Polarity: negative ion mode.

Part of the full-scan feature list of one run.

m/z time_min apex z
602.122 4.82 1.6e1 -
119.036 4.82 5.1e0 -
345.111 4.83 2.2e1 -
134.995 4.83 5.1e0 -
115.918 4.84 1.1e1 -
477.060 4.85 1.5e1 -
981.335 4.85 1.4e1 -
965.334 4.86 2.8e1 -
195.064 4.86 2.0e1 -
416.212 4.86 6.1e0 -
155.107 4.87 2.3e1 -
183.016 4.87 1.5e1 -
600.924 4.88 1.7e1 -
1128.070 4.89 2.2e1 -
394.009 4.89 1.1e1 -
709.158 4.89 1.0e1 -
921.270 4.89 1.0e1 -
738.077 4.90 3.2e1 -
858.998 4.90 1.0e1 -
117.931 4.90 1.0e1 -
764.053 4.90 3.7e1 -
1058.181 4.90 2.5e1 -
150.030 4.90 2.3e1 -
433.117 4.90 1.7e1 -
504.167 4.90 1.2e1 -
771.193 4.90 8.1e0 -
1076.157 4.91 3.8e1 -
480.005 4.91 2.8e1 -
1094.130 4.91 2.6e1 -
429.104 4.91 2.3e1 -
666.143 4.91 1.6e1 -
839.293 4.91 8.1e0 -
823.298 4.92 3.8e1 1
1126.075 4.92 3.7e1 1
342.109 4.92 3.0e1 -
780.060 4.92 2.7e1 -
489.960 4.92 1.7e1 -
356.098 4.92 1.7e1 -
466.947 4.92 1.2e1 -
755.040 4.92 9.1e0 -
747.048 4.93 3.5e1 -
351.017 4.93 2.9e1 -
716.056 4.93 2.8e1 -
831.995 4.93 2.4e1 -
848.989 4.93 2.4e1 -
178.025 4.93 1.7e1 -
206.092 4.93 1.5e1 -
153.057 4.93 9.6e0 -
746.040 4.94 1.3e1 -
463.136 4.95 1.0e1 -
178.849 4.96 7.1e0 -
836.987 4.96 6.6e0 -
803.007 4.97 2.4e1 -
221.901 4.97 1.0e1 -
143.953 4.98 3.4e1 -
680.149 4.98 2.6e1 -
135.045 4.98 1.7e1 -
349.003 4.99 2.3e1 -
748.044 4.99 2.2e1 -
116.009 4.99 1.9e1 -
785.994 5.00 4.0e1 -
395.002 5.00 3.1e1 -
135.050 5.00 1.3e1 -
307.169 5.01 2.6e1 -
518.141 5.01 2.8e1 -
429.111 5.01 1.6e1 -
729.239 5.02 2.3e1 -
696.145 5.04 1.2e1 -
753.244 5.07 2.2e1 -
505.138 5.07 1.4e1 -
162.979 5.07 1.1e1 -
732.055 5.08 1.8e1 -
206.971 5.08 1.2e1 -
146.937 5.10 1.0e1 -
193.045 5.10 9.1e0 -
103.917 5.11 8.1e0 -
125.883 5.11 5.1e0 -
673.254 5.11 4.1e0 -
119.051 5.12 3.4e1 -
731.060 5.12 3.2e1 -
824.281 5.12 8.1e0 -
118.988 5.12 6.1e0 -
427.199 5.13 3.5e1 -
615.221 5.13 2.3e1 -
532.099 5.13 1.9e1 -
610.105 5.13 1.8e1 -
813.311 5.13 1.4e1 -
178.062 5.13 6.1e0 -
415.199 5.14 2.6e1 -
205.122 5.14 8.1e0 -
599.149 5.14 6.1e0 -
709.125 5.15 5.1e0 -
206.975 5.16 1.4e1 -
161.052 5.18 1.0e1 -
824.343 5.18 8.1e0 -
183.015 5.18 1.4e1 -
503.155 5.18 1.3e1 -
429.193 5.18 1.0e1 -
346.065 5.18 9.1e0 -
853.335 5.18 4.1e0 -
434.046 5.19 2.5e1 -
102.949 5.19 1.8e1 -
249.138 5.19 1.5e1 -
235.098 5.20 2.5e1 -
371.114 5.20 2.5e1 -
341.094 5.20 2.2e1 -
445.109 5.20 7.1e0 -
101.028 5.20 5.1e0 -
353.107 5.21 3.7e1 -
731.054 5.21 2.2e1 -
118.995 5.22 8.1e0 -
819.270 5.23 5.1e0 -
551.179 5.24 2.9e1 -
776.249 5.25 3.7e1 -
121.033 5.25 2.8e1 -
678.143 5.26 3.6e1 -
117.930 5.26 1.0e1 -
381.966 5.26 7.1e0 -
502.166 5.27 1.2e1 -
160.901 5.27 4.1e0 -
561.013 5.29 3.8e1 -
615.208 5.29 1.3e1 -
562.996 5.29 7.1e0 -
819.270 5.29 5.1e0 -
152.905 5.29 7.1e0 -
626.221 5.30 4.1e0 -
223.066 5.31 3.9e1 -
782.282 5.31 1.5e1 -
579.122 5.32 8.1e0 -
635.064 5.33 7.1e0 -
749.235 5.33 5.1e0 -
759.257 5.34 3.1e1 -
427.106 5.34 2.1e1 -
223.061 5.34 3.8e1 -
777.328 5.34 2.4e1 -
823.334 5.34 2.2e1 -
146.938 5.34 9.1e0 -
612.122 5.34 6.1e0 -
730.053 5.35 1.7e1 -
790.227 5.35 9.1e0 -
457.204 5.35 7.1e0 -
114.945 5.35 5.1e0 -
759.244 5.36 2.4e1 -
558.223 5.36 1.5e1 -
869.339 5.36 1.0e1 -
760.258 5.37 1.9e1 -
183.018 5.37 1.4e1 -
102.952 5.39 2.1e1 -
133.007 5.39 1.2e1 -
100.932 5.40 1.3e1 -
103.923 5.40 1.2e1 -
602.215 5.40 5.1e0 -
533.087 5.40 6.1e0 -
114.936 5.40 6.1e0 -
678.145 5.41 2.0e1 -
561.989 5.42 9.6e0 -
247.061 5.43 3.9e1 -
690.084 5.43 3.3e1 -
760.271 5.43 1.3e1 -
678.133 5.44 1.5e1 -
699.101 5.44 1.3e1 -
215.025 5.45 1.7e1 -
447.112 5.45 6.1e0 -
577.340 5.45 4.1e0 -
709.117 5.45 1.8e1 -
420.095 5.45 1.6e1 -
179.110 5.45 1.5e1 -
146.938 5.45 1.1e1 -
577.145 5.45 6.1e0 -
681.375 5.46 2.7e1 1
679.127 5.46 1.4e1 -
103.920 5.46 1.2e1 -
681.090 5.46 8.1e0 -
614.133 5.46 5.1e0 -
717.111 5.47 1.3e1 -
760.282 5.47 6.1e0 -
821.310 5.48 7.3e0 -
823.282 5.49 6.1e0 -
102.948 5.51 2.2e1 -
677.146 5.52 4.0e1 -
825.293 5.52 1.0e1 -
536.310 5.53 8.1e0 -
100.931 5.54 7.8e0 -
187.098 5.55 1.2e1 -
501.139 5.55 1.0e1 -
823.299 5.55 7.1e0 -
100.935 5.56 1.2e1 -
959.366 5.56 4.1e0 -
757.237 5.56 3.4e1 -
431.111 5.56 1.3e1 -
257.131 5.56 1.1e1 -
837.306 5.56 9.1e0 -
112.990 5.57 7.1e0 -
134.988 5.59 1.0e1 -
855.367 5.60 3.0e0 -
173.876 5.61 1.1e1 -
874.216 5.61 5.1e0 -
229.020 5.61 5.1e0 -
180.889 5.61 5.1e0 -
125.874 5.62 1.1e1 -
